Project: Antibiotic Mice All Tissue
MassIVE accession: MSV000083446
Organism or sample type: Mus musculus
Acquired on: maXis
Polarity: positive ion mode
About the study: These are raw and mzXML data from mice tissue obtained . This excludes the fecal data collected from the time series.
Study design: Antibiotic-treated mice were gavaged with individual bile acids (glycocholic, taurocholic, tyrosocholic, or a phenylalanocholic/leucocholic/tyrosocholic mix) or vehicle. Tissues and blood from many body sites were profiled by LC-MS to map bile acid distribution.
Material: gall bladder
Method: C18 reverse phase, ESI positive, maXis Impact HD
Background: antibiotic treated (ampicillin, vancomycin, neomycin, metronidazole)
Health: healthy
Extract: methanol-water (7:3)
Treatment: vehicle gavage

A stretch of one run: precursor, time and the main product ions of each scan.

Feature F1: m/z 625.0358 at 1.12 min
mass/charge:
622.029; 623.032; 540.006; 477.989; 558.017; 393.971; 475.993; 541.007
Int.:
100; 28; 13; 6; 4; 4; 4; 3

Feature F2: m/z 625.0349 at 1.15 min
mass/charge:
622.030; 623.030; 540.006; 477.990; 558.013; 393.971; 475.992; 541.008
Int.:
100; 25; 14; 7; 5; 4; 4; 3

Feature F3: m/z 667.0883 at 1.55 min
mass/charge:
622.029; 623.025; 540.003; 136.062; 112.055; 621.908; 273.003; 459.057; 461.453; 622.133
Int.:
100; 15; 13; 11; 7; 5; 5; 4; 4; 4

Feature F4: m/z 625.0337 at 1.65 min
mass/charge:
622.030; 623.032; 540.006; 477.991; 558.018; 475.995; 393.972; 541.005
Int.:
100; 29; 15; 8; 6; 4; 3; 3

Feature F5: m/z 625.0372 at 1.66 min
mass/charge:
622.028; 623.031; 540.005; 477.988; 558.018; 393.969; 455.989; 475.992; 541.007
Int.:
100; 23; 18; 8; 5; 5; 5; 4; 3

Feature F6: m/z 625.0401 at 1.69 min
mass/charge:
622.027; 623.031; 540.003; 477.990; 558.013; 393.970; 475.993; 415.970
Int.:
100; 27; 16; 7; 7; 4; 4; 3

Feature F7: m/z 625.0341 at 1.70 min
mass/charge:
622.031; 623.034; 540.007; 477.990; 558.017; 413.975; 475.995; 415.967; 541.010; 393.971; 455.989; 331.956
Int.:
100; 32; 17; 6; 5; 4; 4; 4; 4; 3; 3; 3

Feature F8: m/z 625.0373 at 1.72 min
mass/charge:
622.030; 623.034; 540.005; 477.987; 558.017
Int.:
100; 28; 12; 7; 5

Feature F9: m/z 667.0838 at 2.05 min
mass/charge:
622.034; 623.035; 136.067; 540.000; 330.022; 539.967
Int.:
100; 28; 11; 8; 5; 5

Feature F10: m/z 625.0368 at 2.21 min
mass/charge:
622.030; 623.032; 540.007; 477.988; 558.019; 455.988; 475.991; 541.005; 393.971
Int.:
100; 27; 20; 7; 7; 5; 4; 4; 4

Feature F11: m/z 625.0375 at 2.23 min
mass/charge:
622.029; 623.031; 540.008; 477.989; 558.017; 393.970; 455.989; 475.993; 415.975
Int.:
100; 27; 17; 7; 6; 5; 4; 4; 4

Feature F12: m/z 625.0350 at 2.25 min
mass/charge:
622.030; 623.033; 540.007; 477.992; 558.015; 393.972; 455.988; 541.008; 475.993
Int.:
100; 26; 16; 7; 4; 4; 3; 3; 3

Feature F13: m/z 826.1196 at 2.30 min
mass/charge:
622.030; 188.069; 205.096; 623.026; 152.056; 644.026; 206.106; 207.107
Int.:
100; 44; 26; 20; 6; 5; 5; 5

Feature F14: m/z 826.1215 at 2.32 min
mass/charge:
622.030; 188.070; 205.096; 189.077; 623.043; 206.093; 621.956
Int.:
100; 57; 25; 8; 8; 7; 7

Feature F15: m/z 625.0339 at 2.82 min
mass/charge:
622.029; 623.033; 540.006; 477.990; 393.968; 475.992; 558.015; 455.987; 415.971
Int.:
100; 26; 17; 7; 6; 4; 4; 4; 3

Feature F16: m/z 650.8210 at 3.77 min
mass/charge:
346.124; 203.102; 231.095; 445.190; 347.125; 232.100; 204.105; 417.199; 328.114; 140.073; 245.074; 168.068; 227.100; 185.087
Int.:
100; 90; 83; 25; 21; 18; 18; 16; 14; 10; 9; 8; 7; 7

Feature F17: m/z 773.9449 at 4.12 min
mass/charge:
480.277; 481.280; 462.267; 498.288; 516.298; 482.279; 463.269; 499.291; 517.302
Int.:
100; 30; 18; 17; 10; 9; 5; 5; 4

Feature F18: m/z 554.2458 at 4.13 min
mass/charge:
554.243; 536.229; 126.021; 537.249; 462.267; 518.229; 337.257; 518.182; 213.163; 177.131; 189.127; 480.275; 288.098
Int.:
100; 33; 13; 13; 12; 12; 11; 10; 8; 7; 7; 5; 5

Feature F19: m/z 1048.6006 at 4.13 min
mass/charge:
480.278; 481.280; 498.293; 516.308; 1031.605; 1032.585; 462.268; 482.279; 481.236; 532.296; 517.301; 512.280; 496.270; 1032.525
Int.:
100; 61; 38; 28; 26; 22; 18; 16; 13; 12; 12; 11; 11; 10

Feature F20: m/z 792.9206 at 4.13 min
mass/charge:
480.277; 462.263; 481.279; 498.285; 463.270; 337.259; 480.225; 126.022; 482.263; 499.305; 355.270; 464.272; 483.260; 538.282
Int.:
100; 43; 35; 15; 12; 9; 8; 8; 7; 6; 6; 6; 6; 4

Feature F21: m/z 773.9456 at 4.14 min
mass/charge:
480.278; 481.281; 498.288; 462.266; 482.279; 516.299; 499.291; 463.269; 126.021
Int.:
100; 29; 22; 20; 9; 8; 7; 6; 4

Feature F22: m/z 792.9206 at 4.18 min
mass/charge:
480.280; 481.285; 462.264; 482.274; 498.291; 126.017; 499.288; 355.261; 463.265; 373.275; 464.274; 480.214; 757.353; 111.082
Int.:
100; 31; 24; 19; 10; 8; 7; 7; 6; 5; 5; 4; 4; 3

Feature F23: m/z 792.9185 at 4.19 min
mass/charge:
480.277; 462.264; 481.285; 498.289; 463.285; 482.289; 126.024; 480.210; 483.264; 499.288; 355.258; 480.170; 338.243; 516.292
Int.:
100; 25; 24; 15; 11; 9; 7; 7; 7; 6; 5; 4; 4; 3

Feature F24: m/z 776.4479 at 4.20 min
mass/charge:
480.277; 481.280; 498.288; 462.266; 482.279; 516.297; 499.291; 463.269; 126.021; 517.301; 337.251
Int.:
100; 30; 26; 21; 9; 9; 7; 6; 4; 3; 3

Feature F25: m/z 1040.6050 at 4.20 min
mass/charge:
1031.587; 480.275; 1032.585; 498.291; 1033.602; 481.282; 516.299; 538.289; 482.283; 533.327; 462.264; 517.302; 499.296; 539.281
Int.:
100; 96; 58; 47; 43; 33; 32; 21; 17; 15; 14; 14; 13; 9

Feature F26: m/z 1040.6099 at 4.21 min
mass/charge:
480.276; 1031.591; 1032.596; 498.287; 1033.595; 516.297; 538.284; 481.280; 533.324; 482.277; 499.290; 1034.595; 462.263; 517.289
Int.:
100; 64; 50; 42; 38; 35; 31; 29; 15; 13; 10; 9; 9; 9

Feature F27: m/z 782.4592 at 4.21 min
mass/charge:
480.279; 498.290; 538.279; 481.279; 462.262; 516.299; 482.277; 499.293; 533.323; 500.293; 463.271; 539.296; 540.286; 517.305
Int.:
100; 31; 31; 28; 22; 21; 10; 8; 7; 6; 6; 6; 6; 5

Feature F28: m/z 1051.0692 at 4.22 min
mass/charge:
480.278; 481.280; 498.288; 516.291; 538.279; 462.268; 1031.580; 1032.568; 1032.623; 499.284; 482.296; 792.915; 533.339; 464.271
Int.:
100; 46; 31; 25; 24; 20; 15; 10; 9; 8; 8; 7; 7; 7

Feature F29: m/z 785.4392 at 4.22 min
mass/charge:
480.279; 498.285; 481.282; 538.281; 539.281; 462.266; 516.300; 482.275; 517.299; 499.289; 463.267; 500.278; 533.330; 538.227
Int.:
100; 37; 36; 35; 19; 17; 17; 13; 9; 9; 7; 7; 7; 7

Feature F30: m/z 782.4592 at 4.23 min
mass/charge:
480.277; 498.287; 481.281; 462.266; 516.300; 538.278; 499.298; 533.324; 539.281; 482.275; 500.289; 463.271; 517.305
Int.:
100; 28; 25; 21; 17; 13; 6; 6; 6; 6; 4; 4; 4

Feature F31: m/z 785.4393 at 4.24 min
mass/charge:
480.275; 481.282; 498.291; 538.281; 516.297; 482.278; 499.293; 539.286; 462.262; 517.301; 463.269; 533.321; 540.277; 518.291
Int.:
100; 34; 32; 26; 18; 16; 14; 13; 12; 9; 9; 6; 6; 5

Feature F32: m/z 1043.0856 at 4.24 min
mass/charge:
480.275; 1031.595; 481.281; 516.299; 1032.585; 1033.593; 498.290; 538.279; 532.293; 533.322; 462.265; 499.292; 517.300; 1034.595
Int.:
100; 50; 35; 30; 30; 28; 27; 23; 18; 12; 12; 9; 9; 9

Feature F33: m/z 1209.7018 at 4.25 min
mass/charge:
1031.590; 1032.595; 480.279; 1033.576; 1034.602; 498.293; 481.280; 1053.577; 516.298; 482.288; 518.312; 1054.586; 500.283; 517.297
Int.:
100; 48; 31; 24; 21; 18; 17; 16; 15; 10; 10; 10; 9; 9

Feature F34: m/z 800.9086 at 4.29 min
mass/charge:
480.278; 481.279; 462.256; 480.227; 498.288; 534.181; 463.272; 337.254; 355.263; 499.292; 496.267; 539.311; 126.020; 208.065
Int.:
100; 38; 21; 16; 14; 13; 13; 13; 12; 10; 10; 9; 9; 8

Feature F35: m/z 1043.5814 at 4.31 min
mass/charge:
480.279; 1031.594; 498.285; 481.282; 514.277; 532.296; 1032.610; 496.270; 1029.596; 516.293; 538.282; 531.298; 462.268; 482.285
Int.:
100; 39; 38; 38; 34; 29; 24; 22; 18; 17; 16; 12; 11; 10

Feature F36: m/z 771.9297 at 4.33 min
mass/charge:
496.272; 480.276; 498.287; 497.273; 481.282; 478.262; 462.268; 514.277; 126.020; 479.265; 516.287; 463.268; 515.286; 499.286
Int.:
100; 91; 37; 25; 24; 22; 22; 16; 12; 10; 9; 9; 8; 7

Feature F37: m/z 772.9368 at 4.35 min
mass/charge:
496.272; 480.278; 497.277; 498.286; 481.278; 478.263; 462.267; 514.281; 463.269; 126.022; 482.278; 516.296; 499.284; 460.247
Int.:
100; 66; 36; 32; 29; 25; 23; 19; 12; 10; 8; 8; 6; 5

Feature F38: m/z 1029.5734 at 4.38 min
mass/charge:
496.273; 480.276; 462.269; 498.284; 481.280; 497.273; 514.285; 478.262; 463.272; 516.300; 479.264; 499.287; 126.023; 500.289
Int.:
100; 85; 40; 31; 27; 26; 18; 16; 11; 10; 7; 6; 6; 4

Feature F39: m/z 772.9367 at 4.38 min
mass/charge:
496.274; 480.280; 462.267; 481.285; 497.276; 498.284; 478.262; 514.284; 126.021; 463.272; 517.310; 515.286; 479.269; 499.280
Int.:
100; 79; 40; 37; 36; 31; 14; 12; 12; 11; 11; 8; 8; 7

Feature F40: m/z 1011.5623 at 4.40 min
mass/charge:
496.270; 480.275; 498.282; 497.279; 478.259; 481.282; 126.021; 462.256; 499.288; 514.280; 482.264
Int.:
100; 20; 19; 15; 12; 6; 6; 5; 4; 4; 3

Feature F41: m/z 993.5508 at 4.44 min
mass/charge:
498.286; 496.272; 480.273; 497.278; 478.266; 499.292; 462.265; 481.277; 479.271; 208.065; 373.272; 126.023; 868.529; 500.307
Int.:
100; 91; 33; 25; 24; 21; 20; 19; 13; 11; 10; 10; 9; 8

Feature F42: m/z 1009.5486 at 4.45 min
mass/charge:
498.289; 496.276; 499.288; 480.279; 462.263; 497.273; 993.563; 460.263; 337.254; 478.235; 512.274; 478.271; 994.585; 516.285
Int.:
100; 93; 29; 17; 15; 14; 14; 11; 9; 8; 7; 7; 7; 7

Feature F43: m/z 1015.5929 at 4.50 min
mass/charge:
462.266; 480.276; 498.287; 516.297; 463.270; 464.279; 481.279; 499.291; 517.302; 482.285; 337.251; 500.290; 465.283; 478.260
Int.:
100; 84; 77; 43; 29; 28; 26; 23; 12; 10; 8; 8; 7; 6

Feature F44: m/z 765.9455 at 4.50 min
mass/charge:
462.266; 480.276; 498.287; 516.296; 463.269; 481.280; 464.276; 499.289; 517.299; 337.250; 500.292; 482.285; 465.277; 518.297
Int.:
100; 66; 59; 32; 30; 21; 19; 18; 13; 9; 6; 6; 5; 3

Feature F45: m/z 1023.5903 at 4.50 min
mass/charge:
516.297; 498.287; 1015.597; 480.277; 1016.597; 517.299; 462.266; 499.289; 1017.602; 481.282; 518.298; 500.296; 463.268; 1018.592
Int.:
100; 75; 63; 39; 36; 29; 26; 26; 16; 13; 12; 9; 8; 6

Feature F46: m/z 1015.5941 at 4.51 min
mass/charge:
462.267; 480.277; 498.287; 516.299; 463.271; 481.282; 499.291; 464.273; 337.253; 517.303; 482.280; 500.295; 465.277; 1015.597
Int.:
100; 81; 64; 36; 29; 20; 20; 13; 10; 10; 7; 6; 4; 4

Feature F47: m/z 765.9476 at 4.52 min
mass/charge:
462.267; 480.278; 498.288; 516.299; 463.271; 481.279; 499.291; 464.279; 517.301; 500.290; 482.280; 337.253; 465.283; 518.304
Int.:
100; 74; 66; 44; 34; 24; 20; 17; 13; 7; 7; 7; 4; 4

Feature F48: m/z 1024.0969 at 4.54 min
mass/charge:
516.296; 498.286; 480.276; 499.293; 1015.595; 517.297; 1016.600; 462.272; 1017.598; 518.286; 500.287; 463.287; 501.294; 481.293
Int.:
100; 100; 85; 38; 38; 32; 29; 24; 20; 17; 14; 10; 9; 8

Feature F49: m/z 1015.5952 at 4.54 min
mass/charge:
462.266; 498.286; 480.276; 463.269; 516.300; 481.279; 499.288; 517.300; 464.278; 337.251; 500.292; 482.267; 338.255; 518.302
Int.:
100; 76; 74; 37; 36; 27; 25; 12; 11; 10; 9; 6; 5; 4

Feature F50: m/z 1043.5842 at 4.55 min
mass/charge:
1031.588; 516.294; 1032.591; 498.289; 1033.596; 533.321; 462.270; 480.277; 517.302; 499.291; 538.283; 1034.594; 481.279; 463.275
Int.:
100; 74; 73; 60; 41; 28; 27; 26; 18; 16; 15; 12; 11; 10

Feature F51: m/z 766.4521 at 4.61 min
mass/charge:
462.267; 480.276; 498.289; 516.294; 463.279; 481.281; 464.277; 517.301; 482.285; 499.284; 337.252; 481.232; 498.168; 500.285
Int.:
100; 90; 57; 38; 35; 26; 23; 18; 14; 9; 9; 7; 7; 7

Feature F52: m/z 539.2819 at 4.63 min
mass/charge:
148.003; 413.268; 484.251; 395.251; 337.252; 338.255; 502.249; 485.257; 520.269; 396.260; 359.240; 503.258; 462.265; 536.238
Int.:
100; 35; 31; 25; 22; 21; 19; 19; 18; 14; 13; 13; 13; 10

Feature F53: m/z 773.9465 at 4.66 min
mass/charge:
462.267; 480.278; 498.288; 516.299; 463.270; 499.291; 481.280; 337.252; 517.302; 464.265; 500.288; 482.280; 338.253
Int.:
100; 64; 61; 32; 30; 18; 17; 11; 9; 8; 6; 5; 3

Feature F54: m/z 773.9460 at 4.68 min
mass/charge:
462.267; 480.278; 498.286; 516.298; 463.272; 481.278; 517.300; 499.291; 464.267; 482.281; 337.248; 500.290; 338.254; 518.301
Int.:
100; 80; 75; 46; 39; 26; 17; 16; 14; 10; 10; 6; 4; 4

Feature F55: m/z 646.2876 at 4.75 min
mass/charge:
554.246; 555.242; 535.190; 314.142; 556.254; 233.123; 445.311; 287.135; 557.245; 535.419
Int.:
100; 30; 11; 9; 6; 6; 6; 6; 6; 5

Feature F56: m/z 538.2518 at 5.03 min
mass/charge:
538.251; 520.237; 502.226; 148.004; 465.272; 521.235; 519.205; 324.025; 529.252; 179.142; 321.257; 486.265; 457.163; 359.234
Int.:
100; 19; 19; 15; 5; 5; 5; 4; 3; 3; 3; 3; 3; 3

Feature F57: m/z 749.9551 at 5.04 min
mass/charge:
464.281; 482.293; 465.286; 466.280; 483.296; 500.309; 484.293
Int.:
100; 38; 33; 9; 9; 4; 3

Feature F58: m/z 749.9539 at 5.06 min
mass/charge:
464.282; 465.285; 482.293; 483.300; 466.283; 500.302; 484.300
Int.:
100; 34; 29; 9; 8; 7; 5

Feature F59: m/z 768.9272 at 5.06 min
mass/charge:
464.284; 465.285; 482.294; 522.285; 483.290; 524.288; 466.291; 484.310; 523.289; 498.308; 480.261; 500.300; 321.249; 502.242
Int.:
100; 30; 29; 22; 9; 9; 8; 6; 6; 4; 4; 4; 4; 4

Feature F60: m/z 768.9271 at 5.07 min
mass/charge:
464.283; 482.293; 465.285; 522.276; 483.279; 523.284; 466.274; 467.281; 500.295; 465.230; 289.128; 462.290; 497.210; 129.101
Int.:
100; 22; 21; 19; 10; 9; 7; 6; 5; 4; 4; 4; 4; 4

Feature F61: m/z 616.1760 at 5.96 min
mass/charge:
616.174; 557.163; 558.160; 614.189; 498.157; 462.272; 543.152; 337.252; 208.067; 555.167; 480.293; 109.102; 148.001; 210.044
Int.:
100; 50; 23; 10; 5; 4; 3; 3; 3; 3; 3; 2; 2; 2

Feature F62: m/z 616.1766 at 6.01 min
mass/charge:
616.178; 557.160; 558.170; 614.184; 462.274; 498.146; 543.147; 555.168; 556.171; 559.179; 558.084; 499.140; 500.159; 129.051
Int.:
100; 43; 14; 8; 4; 3; 3; 3; 3; 2; 2; 2; 2; 2

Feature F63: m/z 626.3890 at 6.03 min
mass/charge:
623.033; 624.031; 541.009; 352.953; 622.974; 622.034; 477.985; 332.915; 458.955; 228.967; 161.131; 397.315; 291.941; 353.251
Int.:
100; 49; 13; 11; 10; 9; 8; 8; 7; 6; 6; 5; 5; 5

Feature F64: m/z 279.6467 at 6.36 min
mass/charge:
184.073; 124.999; 104.105; 86.095; 190.971; 172.952; 198.963; 154.943; 181.025; 162.956; 166.057; 189.043; 192.964; 240.092
Int.:
100; 27; 26; 26; 24; 19; 19; 19; 17; 14; 13; 11; 10; 10

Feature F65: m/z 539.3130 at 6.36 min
mass/charge:
483.245; 184.074; 146.979; 337.273; 240.097; 104.108; 483.298; 185.075; 359.250; 338.214; 473.194; 502.322; 503.184; 175.151
Int.:
100; 96; 90; 54; 15; 13; 11; 9; 7; 6; 6; 6; 6; 5

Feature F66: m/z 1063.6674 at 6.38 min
mass/charge:
184.072; 544.338; 520.330; 542.321; 566.318; 568.329; 494.315; 545.327; 104.109; 185.071; 544.264; 1063.662; 548.260; 299.151
Int.:
100; 31; 20; 11; 8; 7; 6; 6; 6; 5; 5; 5; 5; 5

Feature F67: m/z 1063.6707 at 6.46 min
mass/charge:
520.340; 544.340; 1063.672; 545.342; 521.343; 104.107; 542.324; 184.073; 546.344; 522.348
Int.:
100; 92; 45; 31; 29; 11; 10; 9; 5; 4

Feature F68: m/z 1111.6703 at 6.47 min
mass/charge:
544.339; 568.337; 104.106; 569.344; 545.342; 1111.672; 184.073; 542.320; 590.319; 566.323; 520.341; 531.248; 567.298; 1109.654
Int.:
100; 78; 49; 40; 29; 25; 23; 19; 14; 14; 11; 9; 9; 9

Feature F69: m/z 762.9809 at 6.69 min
mass/charge:
104.107; 184.072; 518.321; 759.581; 496.343; 762.974; 760.593; 105.104; 478.346; 519.318; 173.127; 702.212
Int.:
100; 41; 41; 14; 10; 9; 8; 6; 6; 5; 5; 4

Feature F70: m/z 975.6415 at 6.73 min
mass/charge:
496.339; 184.070; 497.350; 104.109; 485.261; 746.365; 235.102; 184.042; 105.110; 544.339; 230.165; 544.264; 217.134
Int.:
100; 31; 25; 15; 10; 7; 7; 6; 6; 6; 6; 6; 5

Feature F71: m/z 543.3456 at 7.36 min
mass/charge:
104.107; 487.276; 184.072; 506.355; 477.231; 146.980; 105.110; 488.273; 524.373; 341.304; 342.311; 258.115; 495.244; 534.257
Int.:
100; 95; 20; 15; 13; 9; 8; 7; 6; 5; 4; 4; 4; 3

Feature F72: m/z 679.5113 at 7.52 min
mass/charge:
351.248; 184.073; 352.249; 353.255; 111.101; 311.185; 311.321
Int.:
100; 19; 17; 7; 5; 5; 5

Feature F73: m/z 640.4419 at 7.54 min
mass/charge:
165.092; 184.075; 166.092; 591.451; 141.012; 167.104; 165.033; 205.114; 278.971
Int.:
100; 32; 12; 7; 7; 6; 6; 5; 5

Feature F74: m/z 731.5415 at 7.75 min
mass/charge:
184.073; 377.265; 378.272; 185.073
Int.:
100; 94; 27; 4

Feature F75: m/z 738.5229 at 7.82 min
mass/charge:
263.236; 411.200; 337.270; 413.201; 245.228; 412.205; 738.528; 264.242; 384.245; 379.270; 246.224; 355.282; 409.205; 383.237
Int.:
100; 55; 31; 30; 21; 15; 15; 13; 13; 12; 11; 11; 10; 9

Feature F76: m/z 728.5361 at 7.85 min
mass/charge:
377.265; 184.074; 378.272
Int.:
100; 14; 12

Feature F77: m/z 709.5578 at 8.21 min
mass/charge:
353.265; 379.280; 354.269; 380.285
Int.:
100; 74; 21; 20

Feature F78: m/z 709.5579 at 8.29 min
mass/charge:
379.282; 353.264; 184.073; 380.280; 337.164; 351.250; 381.278; 379.195; 225.046; 86.099; 263.133; 198.997; 185.079; 188.940
Int.:
100; 66; 36; 23; 17; 15; 9; 8; 7; 6; 6; 6; 6; 6

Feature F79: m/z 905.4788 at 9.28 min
mass/charge:
305.977; 104.107; 284.003; 306.987; 905.490; 303.984; 285.006; 266.999; 515.224; 267.993; 203.176; 283.018; 289.983; 603.538
Int.:
100; 31; 24; 20; 16; 14; 11; 10; 8; 8; 7; 7; 7; 7

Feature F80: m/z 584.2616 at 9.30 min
mass/charge:
299.138; 286.129; 300.140; 287.133; 271.108; 227.114; 211.085; 584.265
Int.:
100; 25; 18; 5; 5; 4; 3; 3

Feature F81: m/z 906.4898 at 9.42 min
mass/charge:
305.977; 283.997; 268.004; 306.979; 904.488; 303.996; 603.543; 904.409; 261.922; 627.481; 453.290; 459.265; 627.560; 307.986
Int.:
100; 33; 19; 19; 13; 10; 7; 7; 7; 6; 6; 6; 6; 6

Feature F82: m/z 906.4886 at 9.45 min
mass/charge:
305.981; 904.478; 284.997; 906.483; 305.951; 284.000; 306.979; 576.513; 562.254; 268.007; 184.069; 307.978; 565.229; 285.987
Int.:
100; 24; 22; 17; 16; 15; 14; 12; 10; 10; 10; 9; 9; 7

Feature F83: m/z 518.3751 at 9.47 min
mass/charge:
361.191; 305.128; 417.251; 362.192; 473.313; 306.134; 361.143; 249.058; 418.273; 474.314; 417.176; 419.256; 229.093; 447.282
Int.:
100; 34; 31; 20; 13; 9; 7; 6; 5; 5; 4; 4; 3; 3

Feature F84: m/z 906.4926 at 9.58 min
mass/charge:
305.980; 283.997; 268.003; 306.981; 904.474; 284.999; 906.492; 184.074; 522.222; 562.259; 283.016; 627.518; 478.313; 341.312
Int.:
100; 46; 26; 24; 24; 18; 18; 16; 12; 11; 10; 10; 8; 7

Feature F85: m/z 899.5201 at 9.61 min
mass/charge:
283.999; 268.001; 562.259; 426.262; 563.247; 305.984; 269.001; 599.499; 104.109; 86.096; 184.072; 324.992; 321.986; 506.236
Int.:
100; 57; 35; 21; 21; 18; 17; 15; 13; 12; 11; 10; 10; 10

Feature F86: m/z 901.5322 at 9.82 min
mass/charge:
283.998; 268.006; 305.979; 562.247; 322.014; 184.075; 599.492; 601.516; 281.999; 522.226; 324.031; 578.257; 285.999; 563.249
Int.:
100; 90; 26; 24; 22; 21; 20; 19; 13; 12; 11; 11; 9; 9

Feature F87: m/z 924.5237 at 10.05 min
mass/charge:
283.995; 268.004; 562.261; 184.075; 305.978; 104.106; 269.002; 322.013; 426.265; 592.213; 284.999; 266.992; 427.272; 479.333
Int.:
100; 54; 53; 36; 30; 30; 16; 16; 13; 13; 13; 12; 12; 11

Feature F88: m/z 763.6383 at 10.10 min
mass/charge:
184.074; 185.078; 556.527; 538.510; 186.080; 627.544; 557.536; 760.567; 184.042; 625.508; 341.297; 760.616; 86.103; 257.260
Int.:
100; 20; 20; 15; 14; 10; 10; 8; 7; 7; 7; 7; 6; 6

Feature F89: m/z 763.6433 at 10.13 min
mass/charge:
184.073; 185.075; 186.080; 538.527; 627.518; 539.528; 300.291; 557.546; 117.071; 175.149; 337.276; 185.124; 282.269
Int.:
100; 18; 16; 10; 7; 7; 6; 6; 6; 5; 5; 5; 5

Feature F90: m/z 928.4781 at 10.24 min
mass/charge:
305.980; 184.073; 283.997; 268.000; 269.007; 284.997; 459.248; 625.515; 603.256; 588.274; 283.965; 758.560; 562.257; 289.986
Int.:
100; 64; 27; 22; 16; 16; 14; 12; 11; 11; 11; 10; 10; 8

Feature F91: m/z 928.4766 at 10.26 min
mass/charge:
305.980; 283.997; 184.073; 928.489; 306.977; 268.005; 303.983; 104.106; 289.984; 563.265; 758.594; 102.091; 562.256; 269.002
Int.:
100; 52; 31; 23; 19; 15; 15; 10; 10; 10; 10; 8; 8; 8
